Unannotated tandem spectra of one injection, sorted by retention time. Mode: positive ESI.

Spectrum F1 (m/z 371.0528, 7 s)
strong (>30%): 195.0367 59.0613 116.9688 268.2678 329.0184
medium (5-30%): 232.9948 268.9474 353.0208 353.0739 310.9442 134.9774 59.0722 184.8570 212.9335 129.0513 232.9745
weak (<5%): 101.0677 89.0701 354.3652 336.2499 310.9031 293.0193 268.2466

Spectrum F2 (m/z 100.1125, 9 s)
strong (>30%): 55.0544 83.0829
weak (<5%): 53.0387

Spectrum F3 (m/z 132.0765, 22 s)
strong (>30%): 90.0522 86.0933
medium (5-30%): 86.0570 58.0651 114.0638
weak (<5%): 87.0535 69.0721 68.0460 56.0515 72.0491

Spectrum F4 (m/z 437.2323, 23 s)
strong (>30%): 437.2346
medium (5-30%): 114.8931 294.8782 354.9729 272.8259 116.8879 278.8986 112.8952 339.0087 136.9427
weak (<5%): 320.7156 338.9915 296.8757 354.9871 280.9011 222.9942 136.9347 138.9362 207.0070 296.8613 355.0874 316.9399 292.8731 281.0111 354.9207 302.7421 165.9704 238.9132 376.9717 354.8875 336.6913 338.6863 256.8950

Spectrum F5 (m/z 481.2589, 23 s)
strong (>30%): 136.9399 316.9207 218.9426 300.9462
medium (5-30%): 234.9155 382.9479 398.9218 284.9731 481.2567 202.9671
weak (<5%): 444.9085

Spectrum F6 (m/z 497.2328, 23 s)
strong (>30%): 497.2337 136.9400 316.9196 218.9427 234.9168
medium (5-30%): 300.9459 398.9209 332.8930
weak (<5%): 414.8978

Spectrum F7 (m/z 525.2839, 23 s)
strong (>30%): 442.8996 114.8929 278.8992 525.2786 112.8956 270.8281 360.9594 426.9278 294.8804 136.9411
medium (5-30%): 442.7485 426.7578 284.9730 426.9865 268.8358 292.8753 442.9366 276.8935 344.9853 202.9730 300.9524 218.9561 296.8780 278.9519 278.9731 368.8122 360.9050 260.9342 218.9374 262.9326 138.9380 262.9840 427.0492 96.9277 368.8325 180.9638

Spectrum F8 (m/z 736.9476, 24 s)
strong (>30%): 294.8720 292.8758 540.7103 556.8611 638.6969 638.8555
medium (5-30%): 458.8777 474.8549 316.9208 114.8930 112.8964 392.9024 442.7368 572.8311 556.6783 276.9023 308.8446 136.9398 286.8011 540.8701 466.7766 360.7340 234.9142 268.8305 310.8443 278.8949 270.8277 300.9481 580.8997 318.9177 458.7177 538.7136 538.8778 262.7501 376.9306 482.7549

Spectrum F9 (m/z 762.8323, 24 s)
strong (>30%): 566.7584 294.8734 292.8749 664.7357 310.8474 270.8303 466.7892 468.7788 484.7528 286.8016 136.9419 582.7460 564.7612 234.9200 664.7002 590.8052 606.7813 288.8005 332.9003
medium (5-30%): 484.9453 268.8288 334.8864 316.9238 114.8926 308.8534 500.6970 112.8959 482.9279 414.9006 218.9419 490.8384 386.7818 582.6998 604.7747 312.8477 318.9317

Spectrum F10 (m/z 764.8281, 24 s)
strong (>30%): 292.8780 764.8331 294.8726 234.9186 136.9411 270.8277 470.7792 486.7203 312.8452 268.8314 426.7678 310.8600 468.7856 584.7178 310.8418 316.9175 666.7327 138.9380 272.8291
medium (5-30%): 566.8248 584.8756 288.7976 112.8954 332.9017 588.7964 334.8939 566.7341 566.7628 484.7268 218.9411 412.9323 526.7380 290.8024 332.8823 332.9223 578.9025

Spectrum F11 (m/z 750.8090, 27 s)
strong (>30%): 292.8761 750.8133 472.8600 554.8546 652.8279 570.8387
medium (5-30%): 316.9202 456.8856 488.8340 234.9176 308.8503 496.9038 136.9398 218.9469 414.9048 594.8691 332.8993 652.7660 480.9363 300.9385 112.9026 276.8911 112.8935 586.8025
weak (<5%): 210.8715 570.8746 554.7045 554.7511 236.9167 504.7917 472.8882 398.9252 398.9741 652.8850 652.6722 610.8445

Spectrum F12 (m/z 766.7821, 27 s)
strong (>30%): 292.8752 766.7728 586.7995 488.8190 570.8192 668.8123 308.8513 472.8586 570.8455
medium (5-30%): 234.9175 332.8896 414.8995 390.8524 218.9418 316.9138 390.8809 112.8944 472.8406 602.7910 488.8488 136.9420 668.8995 496.8932 406.8210 512.8810 276.9044 668.9379 496.9045 316.9280 706.6749 669.1149 668.7645 610.8419 330.9355
weak (<5%): 300.9292 210.8719

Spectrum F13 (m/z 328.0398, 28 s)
strong (>30%): 328.0415 167.0857
medium (5-30%): 264.0802 165.0687 152.0639 209.1246
weak (<5%): 311.1883 293.2133 293.1817 237.1134 275.1923 151.0585 311.2357 166.0776 85.0339 165.0882 293.1597 159.9575 153.0574 167.1063 311.1685 135.1097 311.2109

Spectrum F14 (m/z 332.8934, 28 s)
strong (>30%): 136.9406 234.9173
medium (5-30%): 332.8957
weak (<5%): 272.9414

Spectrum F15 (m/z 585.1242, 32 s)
strong (>30%): 312.0458 299.1395
medium (5-30%): 144.9595 376.9641 464.9634 524.9794 540.9539 464.8872 525.0801 423.0909 298.1212 522.8027 294.9646 567.2559 525.3406
weak (<5%): 428.9457 480.8918 524.9307 568.3489 486.9404 376.9029 368.9936 420.9684 334.9299 405.0097 298.1967 296.0672 355.1013 323.0152 312.1981 487.1950 502.9701 525.1760 372.2404

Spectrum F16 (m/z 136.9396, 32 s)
strong (>30%): 136.9411
weak (<5%): 80.0491

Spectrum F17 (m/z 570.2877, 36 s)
strong (>30%): 195.0359 570.2856
medium (5-30%): 116.9685
weak (<5%): 134.9774

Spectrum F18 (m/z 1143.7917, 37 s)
strong (>30%): 393.2867 768.5368 376.2599
medium (5-30%): 751.5110 1143.7888

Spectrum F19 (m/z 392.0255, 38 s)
strong (>30%): 332.0481
medium (5-30%): 331.0518 288.0536 375.2344 252.0378 113.0610 288.0677 208.0536 376.2577 302.1896 270.0496 269.0474 154.0171 226.0556 310.2456 171.0383
weak (<5%): 375.2816 287.0445 251.0288 85.0325 207.0427 375.2639 149.0187 287.0553 225.0537 195.0320 189.1639 184.0455 182.0730 150.0261

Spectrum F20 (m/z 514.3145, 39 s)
strong (>30%): 514.3159
medium (5-30%): 100.1139 414.2160 416.2168 119.0880 415.2268 415.2079
weak (<5%): 416.2427 139.1235 83.0872 281.1381 497.3564 368.0024 416.7612 135.0834 55.0566 133.0828

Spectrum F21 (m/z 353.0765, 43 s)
strong (>30%): 353.0806
medium (5-30%): 232.9867 293.0076 247.0328 148.8919 291.0286 270.9468 146.8723
weak (<5%): 311.0104 250.9950 270.9597 293.1923 121.9942 59.0688 232.9150 336.2942 335.2165 318.2022 293.0944 236.2025 87.0652 272.2025 263.0231 232.9317 148.9020 112.8948 311.0352 293.0280 293.0678 236.2150

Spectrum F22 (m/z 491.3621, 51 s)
strong (>30%): 491.3643 392.2623 308.1982
medium (5-30%): 374.2395 368.9919 195.0357 455.3110 371.1482 100.1114
weak (<5%): 207.1169 116.9676

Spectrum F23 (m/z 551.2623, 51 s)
strong (>30%): 551.2656
medium (5-30%): 490.9596 59.0611
weak (<5%): 491.2458 534.3316 491.1504 405.0108 491.3271 446.9626 59.0649

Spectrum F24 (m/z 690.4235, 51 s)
strong (>30%): 483.3361 613.3899 511.3432
medium (5-30%): 423.3176 553.3378 483.3692 595.3509 525.3726 493.3251 553.3810 451.3070 433.3442 433.3060 613.3649
weak (<5%): 405.3105 369.2447

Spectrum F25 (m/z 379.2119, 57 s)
strong (>30%): 214.9536 258.9625 149.0226 257.0033 334.9263
medium (5-30%): 361.2313 379.2083 196.9456 280.0947 256.9662 318.9841 154.9296 319.0118 249.0700 59.0617 217.0193 232.9658 101.0610 216.9424 362.1922 198.9575 321.1492 300.0085 275.0061 275.0211 259.9454
weak (<5%): 121.1002 179.1165 172.9376 361.2675 321.1909 299.0156 279.0815 256.8815 195.0334 168.9877

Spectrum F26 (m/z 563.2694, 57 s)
strong (>30%): 563.2678
medium (5-30%): 59.0629 195.0333 503.3117
weak (<5%): 485.2799 338.9657 503.1031 346.0313 459.0604 503.2913 399.0060 195.0456 442.9258 399.1964 116.9690 519.0184 503.3325 466.3920 354.9911 338.9844 184.0679 503.1314 441.9372

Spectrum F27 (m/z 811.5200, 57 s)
strong (>30%): 811.5112 617.1782
medium (5-30%): 616.1761
weak (<5%): 558.1592

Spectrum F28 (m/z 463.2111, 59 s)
strong (>30%): 463.2109
medium (5-30%): 59.0621 376.2694 381.1178
weak (<5%): 195.0365 376.2490 403.1494 217.0171 238.9938

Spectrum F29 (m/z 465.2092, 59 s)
strong (>30%): 465.2110 385.2939
medium (5-30%): 59.0624 447.3540 429.3254 317.2345 448.2194 448.1097 430.3188 421.0157
weak (<5%): 411.3246 387.3242 422.9741 116.9697 420.9949 405.0011 193.1360 378.9456

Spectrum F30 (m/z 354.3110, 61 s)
strong (>30%): 354.3142 59.0626
medium (5-30%): 103.0748 233.9838 175.1317 337.2299
weak (<5%): 232.9829 319.2700

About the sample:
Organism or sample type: Homo sapiens
Method: positive mode QTOF
Material: fasted plasma
Clinical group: bipolar disorder (type I)
Data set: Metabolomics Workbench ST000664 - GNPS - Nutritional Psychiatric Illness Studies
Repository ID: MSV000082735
